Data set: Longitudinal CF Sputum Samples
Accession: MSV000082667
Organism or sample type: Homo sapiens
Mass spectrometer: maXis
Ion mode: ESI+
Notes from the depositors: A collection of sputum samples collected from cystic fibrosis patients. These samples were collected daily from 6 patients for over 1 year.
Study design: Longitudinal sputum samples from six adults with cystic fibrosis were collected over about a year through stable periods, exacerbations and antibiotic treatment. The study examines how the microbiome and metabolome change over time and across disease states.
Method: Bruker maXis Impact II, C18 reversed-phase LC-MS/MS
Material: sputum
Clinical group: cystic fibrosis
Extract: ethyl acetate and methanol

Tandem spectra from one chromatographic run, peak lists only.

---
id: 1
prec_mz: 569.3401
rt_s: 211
Mz: [86.0900,199.1785,205.0976,212.1000,215.1362,227.1757,228.1773,243.1296,337.0973,472.7569,519.2685,529.2377,560.2908,566.2769]
height: [11,26,15,12,100,41,14,11,11,12,10,11,12,15]

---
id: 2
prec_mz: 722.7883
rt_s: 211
Mz: [133.0567,136.0701,187.1366,231.0586,248.0864,279.0899,336.1156,392.1746,411.1496,412.1476,598.7524,643.2441,647.7603,722.7923]
height: [30,18,18,22,100,29,15,14,69,16,19,14,17,17]

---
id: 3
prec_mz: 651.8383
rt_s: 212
Mz: [129.0988,173.1243,200.1384,201.1209,228.1320,240.1333,261.1571,540.2776,549.2906,555.2860,555.9641,620.3179,625.9810,651.8383]
height: [37,28,7,12,6,8,13,17,6,11,6,6,8,100]

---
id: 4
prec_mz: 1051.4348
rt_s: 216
Mz: [274.1013,365.1425,543.1601,722.2641,726.3297,757.2853,762.7281,779.7599,853.3257,879.3647,915.3834,920.3433,1049.4452,1051.4415]
height: [7,6,6,6,6,17,7,7,11,8,6,11,7,100]

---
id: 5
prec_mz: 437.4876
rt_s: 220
Mz: [110.0658,120.0744,136.0722,165.0520,182.0787,197.1286,225.0935,235.1147,267.1049,301.1328,384.1898,384.8608,427.2073,433.2097]
height: [83,23,100,33,33,27,18,40,43,26,25,22,29,44]

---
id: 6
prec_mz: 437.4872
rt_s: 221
Mz: [110.0660,120.0749,136.0707,155.0779,197.1266,225.0936,235.1161,263.1358,266.1225,267.1118,321.1694,395.2094,433.2164,433.8777]
height: [100,50,71,34,48,26,58,42,29,28,28,25,68,46]

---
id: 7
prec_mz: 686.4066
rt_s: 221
Mz: [136.0674,141.0988,169.1309,171.0716,183.1470,185.1648,189.0847,229.1209,284.1586,286.1740,287.1740,302.1724,401.2333,588.3034]
height: [13,8,8,9,21,13,11,8,48,100,22,40,14,10]

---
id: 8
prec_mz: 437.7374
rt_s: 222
Mz: [110.0662,120.0770,136.0709,166.0570,182.0771,197.1249,207.1185,209.1017,215.1358,235.1160,239.1482,240.1333,263.1360,267.1038]
height: [100,30,64,29,31,34,21,23,24,40,32,19,57,17]

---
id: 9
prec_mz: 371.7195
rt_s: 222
Mz: [116.0649,127.0844,142.0816,170.0770,183.1458,185.1597,187.1038,211.1401,212.1459,215.0977,219.1317,310.2098,312.1551,313.1520]
height: [8,18,10,8,93,9,87,100,10,13,8,38,27,9]

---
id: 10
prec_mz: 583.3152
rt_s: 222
Mz: [120.0738,215.1347,216.1371,235.1173,243.1300,258.1455,263.1350,470.2549,502.2704,502.6058,554.3268,576.9753,577.3125,583.3180]
height: [30,89,22,76,24,26,45,25,65,100,22,38,41,47]

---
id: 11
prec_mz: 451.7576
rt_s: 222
Mz: [129.0951,173.1244,174.1286,185.1020,201.1209,233.1624,254.1560,293.1537,302.1682,351.6978,384.2072,401.2306,429.2248,449.2422]
height: [15,100,16,12,14,11,10,14,14,23,11,22,13,10]

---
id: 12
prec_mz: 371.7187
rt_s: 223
Mz: [106.0491,127.0844,142.0821,152.0651,183.1459,184.1505,185.1618,187.1053,211.1416,212.1448,215.1053,219.1300,310.2116,312.1526]
height: [10,9,9,6,87,9,10,71,100,7,15,8,21,40]

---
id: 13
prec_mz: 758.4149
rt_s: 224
Mz: [187.1039,188.1075,213.1552,288.1534,289.1565,558.3040,558.7981,614.8381,615.3405,665.3632,665.8636,666.3656,749.4106,758.4140]
height: [100,12,6,22,4,7,5,6,7,27,20,7,8,26]

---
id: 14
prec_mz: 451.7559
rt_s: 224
Mz: [113.0668,118.0806,120.0755,173.1242,174.1269,185.0957,201.1202,237.1318,254.1602,293.1581,302.1631,351.6953,384.2048,401.2274]
height: [6,9,7,100,13,9,9,10,13,6,9,20,7,12]

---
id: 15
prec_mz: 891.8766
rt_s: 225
Mz: [231.1716,354.1788,464.1793,723.2896,752.7741,769.3557,801.6990,825.8853,872.3951,883.8947,884.3715,889.0020,889.3743,891.8770]
height: [13,12,12,12,13,20,12,12,18,19,13,24,15,100]

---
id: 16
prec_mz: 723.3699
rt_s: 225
Mz: [86.0963,185.1618,213.1565,214.1595,229.1519,300.1961,355.1541,499.1989,652.3167,711.3541,717.0244,717.3636,717.7143,723.3641]
height: [13,100,88,14,18,12,14,12,18,14,19,20,12,68]

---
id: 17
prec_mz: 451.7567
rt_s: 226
Mz: [86.0906,173.1248,174.1275,185.0982,201.1211,237.1326,254.1584,302.1672,351.6968,352.1987,373.2325,384.2002,401.2270,449.2371]
height: [6,100,10,7,9,13,24,11,12,5,7,10,14,5]

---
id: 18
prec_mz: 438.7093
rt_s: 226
Mz: [110.0667,120.0793,123.0392,136.0709,165.0518,182.0766,239.1100,240.1321,321.1652,335.1686,377.1913,384.1878,393.8601,433.2106]
height: [100,27,28,68,42,29,16,16,19,18,16,35,20,35]

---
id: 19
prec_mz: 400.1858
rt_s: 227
Mz: [84.0382,103.0452,110.0666,120.0748,129.0987,134.0926,144.0762,162.0885,166.0811,183.1095,207.1106,208.1160,225.0914,231.1269]
height: [9,9,31,100,13,12,31,24,11,10,82,9,13,17]

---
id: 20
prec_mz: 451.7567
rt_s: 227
Mz: [86.0905,173.1250,174.1278,185.0996,201.1189,237.1309,254.1587,255.1607,302.1679,351.6986,352.1985,373.2328,384.2015,401.2272]
height: [6,100,13,8,14,12,26,5,9,16,6,5,11,17]

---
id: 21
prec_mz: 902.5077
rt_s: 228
Mz: [136.0594,215.1270,216.1017,400.1746,448.7387,528.3698,587.3070,702.3853,719.2588,758.3887,784.5515,804.8199,810.3366,902.5031]
height: [8,9,9,13,8,9,10,13,9,10,8,10,9,100]

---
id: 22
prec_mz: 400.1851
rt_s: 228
Mz: [93.0400,110.0662,120.0747,130.0600,144.0772,162.0827,176.0782,176.1168,197.0998,225.0918,231.1213,239.1124,263.1151,340.6562]
height: [28,100,20,17,20,13,12,12,13,16,16,15,10,11]

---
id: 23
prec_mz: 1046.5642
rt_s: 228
Mz: [366.1408,512.2845,535.2748,600.2042,632.3433,729.3945,730.3996,730.4154,877.4740,931.4933,932.8904,988.4474,1044.6060,1046.5596]
height: [10,10,11,8,12,56,14,17,10,9,8,9,9,100]

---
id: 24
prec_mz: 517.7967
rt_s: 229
Mz: [84.0387,102.0508,120.0763,129.0966,155.0766,173.1261,177.0995,201.0857,201.1208,205.0961,219.0962,228.1828,370.2446,499.3308]
height: [27,26,54,22,21,100,22,74,92,25,21,20,27,21]

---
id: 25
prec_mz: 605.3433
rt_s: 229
Mz: [86.0909,120.0793,129.0969,173.1289,186.1196,226.1179,244.0863,449.2190,471.2580,515.2266,548.2839,565.9976,602.8047,605.3392]
height: [21,16,22,26,21,25,14,14,14,17,16,15,24,100]

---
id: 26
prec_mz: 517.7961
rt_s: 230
Mz: [90.0507,102.0506,120.0765,129.0983,173.1252,177.1015,201.0843,201.1186,219.0955,341.2130,394.7583,469.3074,499.3203,500.3292]
height: [10,40,64,25,81,14,100,55,25,12,19,11,23,12]

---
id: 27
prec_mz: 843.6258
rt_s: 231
Mz: [137.0773,159.0858,204.0800,229.1501,273.1660,415.2217,475.2957,629.3247,652.3408,790.3726,790.9781,806.9732,829.0833,843.6267]
height: [4,5,8,8,4,6,4,4,5,4,4,4,6,100]

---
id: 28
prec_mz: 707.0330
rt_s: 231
Mz: [86.0891,201.1261,225.0943,263.1357,387.1396,424.7003,425.7116,501.2065,506.2329,530.2758,604.4772,614.2980,694.7006,707.0352]
height: [19,11,32,30,17,26,16,10,33,10,11,11,9,100]

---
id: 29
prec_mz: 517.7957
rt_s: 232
Mz: [102.0496,120.0756,129.0984,173.1243,177.0994,201.0834,201.1199,205.0941,277.1145,300.1879,334.1380,370.2444,412.2892,499.3183]
height: [30,64,24,100,9,93,57,10,10,11,12,13,9,14]

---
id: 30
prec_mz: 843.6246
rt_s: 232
Mz: [229.1514,703.2804,722.1506,734.0860,752.3977,755.8944,774.3715,794.9041,797.3717,802.5386,821.9548,835.8939,836.9270,843.6292]
height: [12,6,9,8,6,6,7,6,7,7,7,7,7,100]

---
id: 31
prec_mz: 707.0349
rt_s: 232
Mz: [129.1028,225.0936,263.1343,373.1638,387.1385,391.2197,425.2010,501.2083,506.2402,506.7359,612.6147,625.3152,629.1042,707.0323]
height: [13,27,24,12,12,12,29,16,12,22,12,15,12,100]

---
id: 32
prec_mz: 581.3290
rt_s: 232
Mz: [86.0909,129.0970,197.1635,226.1207,233.1457,378.2023,386.1779,398.2744,517.3305,528.6268,556.7902,575.3347,575.9809,581.3276]
height: [13,19,7,14,28,10,8,7,9,7,9,8,8,100]

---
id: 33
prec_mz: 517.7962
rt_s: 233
Mz: [84.0384,102.0498,120.0764,129.0972,173.1249,174.1290,201.0833,201.1199,219.0941,277.1149,370.2408,389.2172,481.3119,499.3203]
height: [14,31,49,20,100,12,90,40,16,12,14,11,11,15]

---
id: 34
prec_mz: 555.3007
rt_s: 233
Mz: [86.0908,187.1032,197.1247,203.1363,215.1375,235.1168,398.1805,440.2391,454.2257,459.2255,477.2440,496.7779,497.2741,510.7788]
height: [23,34,24,100,82,63,31,21,24,19,33,19,16,19]

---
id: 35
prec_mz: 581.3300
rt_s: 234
Mz: [129.0981,132.0950,186.1217,201.1170,233.1461,497.9458,504.2886,505.2772,515.2235,537.9744,556.7941,557.2772,575.9898,581.3294]
height: [14,13,15,12,12,10,10,11,10,10,15,10,10,100]

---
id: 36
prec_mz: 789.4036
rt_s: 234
Mz: [201.1163,229.1523,230.1532,231.1685,531.3183,542.7995,628.3275,629.3353,664.7239,670.2921,678.5485,699.2487,766.6583,789.4048]
height: [11,100,10,8,8,8,18,8,7,10,8,16,8,23]

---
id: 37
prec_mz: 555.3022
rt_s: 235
Mz: [86.0898,136.0694,203.1350,215.1357,235.1164,243.1307,398.1810,431.2323,440.2363,440.7439,454.2380,459.2361,477.2437,552.2583]
height: [64,18,100,77,74,30,35,21,43,24,30,34,31,26]

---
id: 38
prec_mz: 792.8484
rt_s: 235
Mz: [229.1517,230.1563,245.0744,455.1776,559.2432,560.2344,584.2357,585.2231,681.2332,699.2469,700.2473,729.3602,787.3896,790.3723]
height: [100,19,5,7,15,5,7,4,5,14,7,5,7,4]

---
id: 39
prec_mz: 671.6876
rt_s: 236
Mz: [120.0788,129.0985,198.1192,263.1349,264.1408,330.7001,476.5815,495.2634,495.7716,564.8299,592.0578,623.2729,623.3189,669.8351]
height: [21,8,8,100,12,8,13,15,11,8,8,8,9,9]

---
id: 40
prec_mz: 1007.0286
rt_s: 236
Mz: [244.1260,657.2240,722.3827,727.0178,789.4018,866.4680,937.4498,943.9781,984.9266,987.9912,995.4575,1003.5521,1004.5413,1007.0271]
height: [14,12,11,15,10,10,10,15,15,15,10,10,16,100]

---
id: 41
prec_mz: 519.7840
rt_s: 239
Mz: [86.0905,120.0744,132.0974,136.0730,155.0796,207.1207,215.1354,235.1165,243.1288,398.1823,399.2571,431.2351,459.2334,477.2390]
height: [65,21,42,24,17,35,100,78,19,31,21,25,31,24]

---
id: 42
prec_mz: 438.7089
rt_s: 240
Mz: [110.0648,119.0426,120.0754,129.0981,136.0725,165.0509,182.0781,231.1197,239.1095,266.1181,267.1073,277.1394,393.8557,433.2147]
height: [100,28,46,22,83,77,42,31,33,18,47,17,18,58]

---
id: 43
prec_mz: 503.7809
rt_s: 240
Mz: [120.0745,129.0990,183.1049,201.1189,220.0992,229.1173,299.2104,328.6984,389.7191,402.2443,412.2911,447.3085,461.2611,486.3420]
height: [20,12,13,100,7,17,19,7,9,8,8,7,7,8]

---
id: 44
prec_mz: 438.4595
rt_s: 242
Mz: [110.0672,120.0761,136.0706,165.0518,183.1077,239.1084,267.1081,321.1614,325.1625,328.1624,335.1620,384.1885,393.8525,405.2260]
height: [100,22,61,39,18,31,38,46,18,25,20,25,37,19]

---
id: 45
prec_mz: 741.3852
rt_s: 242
Mz: [203.1370,214.1496,225.0960,372.1657,376.1482,565.6265,639.8068,640.1653,640.8007,661.1936,661.3674,672.0111,697.3603,741.3827]
height: [16,14,26,20,14,11,20,14,15,12,11,12,14,100]

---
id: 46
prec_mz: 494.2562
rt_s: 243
Mz: [86.0907,110.0669,155.0770,197.1011,203.1375,208.0680,225.0960,226.0976,235.1164,240.1672,372.1645,410.7078,424.7037,425.2052]
height: [19,28,20,17,19,19,100,16,21,20,25,19,49,20]

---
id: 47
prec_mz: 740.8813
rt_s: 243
Mz: [167.0255,187.1046,225.0971,372.1606,470.2971,582.2938,614.2924,639.8138,640.8218,696.3551,696.8529,697.3640,738.3790,740.8806]
height: [6,7,31,5,4,5,8,8,6,15,9,5,5,100]

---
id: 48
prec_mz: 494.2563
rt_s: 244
Mz: [86.0912,110.0657,136.0706,155.0776,197.0984,203.1360,225.0955,235.1160,240.1666,318.1428,372.1668,410.7063,424.7042,425.2011]
height: [34,42,24,30,29,23,100,39,40,20,39,39,83,22]

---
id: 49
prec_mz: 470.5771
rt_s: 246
Mz: [86.0910,110.0659,132.0976,136.0713,155.0787,197.1011,207.1212,208.0721,225.0961,235.1160,273.1353,372.1631,424.7025,425.2080]
height: [27,100,33,38,42,38,34,25,85,31,23,43,64,37]

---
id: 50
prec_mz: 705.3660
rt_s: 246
Mz: [185.0898,225.0949,245.1211,283.1392,372.1681,398.1836,399.2613,426.2025,442.1648,502.2145,520.2811,625.8163,639.8148,705.3625]
height: [10,27,9,10,9,8,28,8,9,11,8,9,11,100]

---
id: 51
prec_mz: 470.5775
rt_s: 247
Mz: [86.0906,110.0676,132.0978,136.0723,155.0767,197.0979,208.0687,225.0951,235.1173,240.1658,318.1430,372.1649,424.7037,425.2049]
height: [19,39,43,23,22,21,27,100,33,21,19,32,44,18]

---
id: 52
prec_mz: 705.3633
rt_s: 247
Mz: [118.0808,197.1023,225.0956,399.2597,426.2051,427.1985,428.2177,501.2097,509.2760,604.8966,614.2913,640.3185,702.3304,705.3619]
height: [6,8,16,32,9,7,8,6,7,6,12,12,6,100]

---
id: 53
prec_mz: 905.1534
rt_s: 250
Mz: [147.0742,234.1068,430.2275,614.8445,665.3627,665.8647,666.3741,692.3638,692.8655,701.3453,715.3511,829.4349,840.4642,905.1524]
height: [27,100,74,28,73,48,21,42,40,45,17,19,19,58]

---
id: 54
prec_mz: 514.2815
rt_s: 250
Mz: [173.1200,187.1187,197.1257,201.1197,203.0988,225.1292,254.1558,302.1654,312.1525,355.2798,359.1642,384.2100,401.2267,417.7156]
height: [37,40,100,45,62,39,99,67,72,39,36,80,92,42]

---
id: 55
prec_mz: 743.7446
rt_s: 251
Mz: [201.0825,217.1138,345.2116,450.2536,450.7556,451.2563,500.7815,501.2676,558.3046,558.8032,614.8411,615.3366,665.3665,683.3815]
height: [28,51,32,100,56,35,34,29,43,30,31,29,46,25]

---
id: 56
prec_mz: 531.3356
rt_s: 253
Mz: [86.0896,129.0997,157.0927,171.1093,187.1413,188.1438,199.1756,215.1341,240.1292,286.1381,386.2451,397.2743,497.3230,497.8281]
height: [27,19,15,18,100,23,20,33,15,18,15,15,14,22]

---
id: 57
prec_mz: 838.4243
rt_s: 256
Mz: [215.1327,558.7997,591.8229,592.3339,615.3341,628.3641,642.8569,665.3633,665.8627,666.3657,784.4226,792.9086,814.4475,838.4203]
height: [86,33,67,49,57,42,30,100,52,57,35,32,44,93]

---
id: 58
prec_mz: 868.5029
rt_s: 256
Mz: [129.0993,213.1580,225.1069,327.0424,355.2664,388.0877,557.7757,605.2861,747.3422,761.1553,804.0152,818.3416,861.8176,868.5082]
height: [4,3,3,3,3,3,3,2,2,2,3,3,3,100]

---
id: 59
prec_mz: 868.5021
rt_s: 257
Mz: [256.1583,279.1324,355.2145,388.0973,501.1943,514.8140,569.2713,585.2141,618.7436,643.2490,648.7162,736.8430,844.6944,868.4990]
height: [4,6,4,13,5,4,4,4,4,7,6,5,4,100]

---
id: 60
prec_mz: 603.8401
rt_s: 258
Mz: [101.0664,129.0981,130.0624,132.0990,136.0804,187.1010,187.1409,201.1194,219.1326,229.1172,242.1834,460.0318,469.2286,585.1638]
height: [14,19,14,13,17,14,53,100,17,13,20,12,14,13]

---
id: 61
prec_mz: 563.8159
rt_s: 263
Mz: [86.0924,173.1242,185.0899,197.1289,302.1669,312.1533,313.1523,379.2384,397.2442,401.2320,407.2216,408.2345,560.7927,561.2881]
height: [48,55,32,56,98,100,42,37,58,38,34,39,33,27]

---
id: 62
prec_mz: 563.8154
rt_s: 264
Mz: [173.1266,197.1261,254.1587,294.1436,302.1690,312.1571,313.1588,351.7007,352.2040,379.2354,397.2393,401.2251,407.2305,425.2427]
height: [39,33,64,45,66,100,34,58,28,62,89,29,52,30]

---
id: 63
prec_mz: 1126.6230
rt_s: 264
Mz: [374.1578,387.0875,682.8665,726.6896,775.7546,893.0042,894.4021,903.1171,988.1845,997.5320,1123.6018,1124.6010,1125.0358,1126.6218]
height: [2,2,2,2,2,2,3,2,2,2,2,3,2,100]

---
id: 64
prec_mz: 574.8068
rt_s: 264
Mz: [84.1055,86.0874,120.0765,312.1521,320.6695,337.8634,387.0241,388.8618,397.2409,515.2550,525.2725,525.7809,536.6599,574.8054]
height: [5,6,6,6,5,7,5,8,11,6,29,18,5,100]

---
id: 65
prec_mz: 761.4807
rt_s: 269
Mz: [187.1399,215.1421,302.1689,482.2958,607.2091,610.9135,611.4047,629.8309,646.4167,654.4185,655.9216,697.3691,758.1001,761.4797]
height: [31,15,38,13,13,28,14,12,13,56,13,11,16,100]

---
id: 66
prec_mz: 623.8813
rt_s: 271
Mz: [187.1408,215.1347,622.0283]
height: [16,7,100]

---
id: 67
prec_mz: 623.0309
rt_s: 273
Mz: [157.0925,185.0898,187.1395,188.1459,215.1381,216.1418,270.1327,302.1685,389.1948,428.2437,504.3079,553.8312,613.7394,623.0377]
height: [8,11,100,14,18,9,8,14,8,8,8,7,8,62]

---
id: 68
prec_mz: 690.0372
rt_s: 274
Mz: [86.0897,186.1202,199.1791,215.1352,216.1375,227.1726,344.1774,456.2417,486.2525,528.2615,569.3289,585.3153,634.8253,684.0316]
height: [7,8,7,100,11,7,6,5,6,6,8,10,12,5]

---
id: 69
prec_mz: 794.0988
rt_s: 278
Mz: [136.0712,201.1211,407.7379,408.2387,489.2657,589.2879,605.5569,645.3397,645.8466,701.8841,702.3828,702.8845,783.4104,783.9110]
height: [19,22,100,58,33,20,23,47,30,46,47,27,58,52]

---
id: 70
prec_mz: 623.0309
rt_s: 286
Mz: [111.0672,204.1427,260.1211,413.9710,415.9785,457.9853,475.9863,477.9909,481.7819,495.9959,520.4576,540.0086,558.0191,623.0272]
height: [12,13,13,15,15,23,22,27,12,12,12,52,33,100]

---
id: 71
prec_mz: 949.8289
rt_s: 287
Mz: [187.1077,292.1320,570.3467,686.0225,772.4207,812.2313,814.9523,815.2037,857.4302,858.1998,900.9482,936.8613,941.4390,949.8359]
height: [16,8,10,8,8,9,9,8,9,10,7,11,10,100]

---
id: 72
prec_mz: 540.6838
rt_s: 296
Mz: [107.0642,120.0759,160.0374,160.0613,208.1055,232.0748,249.0882,259.0663,325.9883,333.0876,334.0842,337.1021,393.1962,446.2510]
height: [11,18,100,12,23,11,19,25,12,75,12,12,12,11]

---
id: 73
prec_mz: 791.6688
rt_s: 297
Mz: [249.1159,339.2994,603.5295,605.5496,606.5557,623.9596,675.3105,696.0283,736.4135,758.3408,762.6573,785.0917,787.6751,791.6631]
height: [7,8,19,100,26,8,9,9,12,8,8,9,8,9]

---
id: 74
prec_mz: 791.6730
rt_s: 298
Mz: [84.0427,184.0709,207.1231,226.1093,603.5306,605.5483,605.6099,606.5577,650.2219,663.7174,768.3198,777.6094,789.7318,791.6764]
height: [11,10,12,11,22,100,13,21,12,10,10,11,18,38]

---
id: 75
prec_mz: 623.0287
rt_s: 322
Mz: [125.0260,314.9329,331.9502,337.1021,355.7555,405.2236,413.9742,455.9908,477.9919,485.7473,540.0076,558.0096,616.3021,623.0307]
height: [18,18,22,19,18,23,23,29,49,20,83,33,19,100]

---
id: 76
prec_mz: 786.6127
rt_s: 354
Mz: [184.0714,267.2615,339.2914,341.3093,352.2828,473.2697,603.5327,604.5422,605.5500,606.5459,786.6063]
height: [32,5,6,6,5,5,17,10,100,9,6]

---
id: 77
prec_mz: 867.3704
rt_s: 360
Mz: [437.1973,453.1658,454.1694,455.1696,603.5306,604.5404,606.5570]
height: [5,100,29,14,4,7,5]

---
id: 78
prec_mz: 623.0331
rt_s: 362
Mz: [96.9908,119.0766,229.1287,245.1518,285.9078,437.1925,437.4096,438.1931,439.1982,465.9421,505.2481,540.0042,543.9949,623.0340]
height: [13,12,11,12,12,78,13,20,16,13,12,13,12,100]

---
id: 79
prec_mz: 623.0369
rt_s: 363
Mz: [109.0916,208.1320,209.1286,362.2979,393.3111,437.1906,438.1874,439.1891,477.9913,542.7799,590.1559,605.5566,606.5448,623.0365]
height: [10,8,10,8,11,100,21,11,13,8,8,9,10,68]

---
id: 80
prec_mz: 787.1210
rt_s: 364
Mz: [184.0695,438.1958,603.5327,604.5436,605.5478,606.5538]
height: [12,7,23,11,100,21]

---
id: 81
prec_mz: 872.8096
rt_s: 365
Mz: [171.1473,215.1347,343.2048,437.1925,438.1917,453.1676,454.1686,455.1657,456.1669,457.1921,458.2030,514.7410,621.6283,867.5367]
height: [12,14,18,42,18,100,40,91,27,32,12,11,12,16]

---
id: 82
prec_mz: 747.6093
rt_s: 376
Mz: [110.0665,184.0703,185.0864,203.1093,228.1299,287.1404,331.1945,436.2597,437.1922,443.7927,567.3428,603.5327,605.5452,688.3679]
height: [7,100,5,7,5,5,6,5,14,5,8,10,33,7]

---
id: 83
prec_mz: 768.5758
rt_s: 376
Mz: [120.0769,120.9615,180.9115,184.0705,185.0746,223.0273,262.1155,311.3008,402.1752,447.0051,576.8116,629.5377,725.4896,753.0078]
height: [13,10,10,100,10,10,11,11,12,10,10,10,12,10]

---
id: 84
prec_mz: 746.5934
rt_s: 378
Mz: [140.0659,184.0704,185.0730,197.1273,267.3080,331.2016,337.0955,479.2610,603.5325,604.5320,604.5732,605.5479,606.5683,607.5546]
height: [5,100,11,6,6,9,6,6,19,13,6,41,10,6]

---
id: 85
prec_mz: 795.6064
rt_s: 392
Mz: [172.1302,184.0709,185.0726,281.1536,293.2050,339.2890,470.3238,565.4194,605.5470,606.5545,607.5544,608.5623,655.6407,778.4384]
height: [6,100,8,5,5,6,5,6,12,55,27,15,6,6]

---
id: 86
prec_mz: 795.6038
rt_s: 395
Mz: [138.1356,184.0694,185.0711,341.2964,342.3011,584.2692,606.5524,607.5526,608.5560,609.5746,638.4028,655.5543,689.0145,795.6035]
height: [6,100,14,6,7,7,52,31,12,6,6,14,6,12]

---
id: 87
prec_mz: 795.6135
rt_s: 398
Mz: [109.0970,173.1286,184.0693,184.1221,339.2870,352.2914,392.7875,422.2787,605.5504,606.5518,607.5543,608.5622,769.0060]
height: [6,5,100,4,4,4,5,4,8,27,26,13,4]

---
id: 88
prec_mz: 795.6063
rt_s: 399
Mz: [164.0769,184.0710,185.0705,271.1826,279.1939,605.5524,606.5540,607.5505,608.5390,608.5794,655.5665,656.5790,669.8950,795.5997]
height: [5,100,8,5,6,17,53,26,7,6,9,7,6,11]

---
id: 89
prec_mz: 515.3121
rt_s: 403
Mz: [104.1020,313.2704,383.1728,415.2285,459.2479,460.2547,478.3303,515.3129]
height: [30,7,4,4,100,7,12,9]

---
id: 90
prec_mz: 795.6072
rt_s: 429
Mz: [184.0696,185.0732,606.5563,607.5590,608.5588,795.6027]
height: [100,10,24,13,6,4]

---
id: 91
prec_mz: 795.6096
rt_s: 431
Mz: [184.0695,185.0726,605.5497,606.5538,607.5541]
height: [100,7,7,26,18]
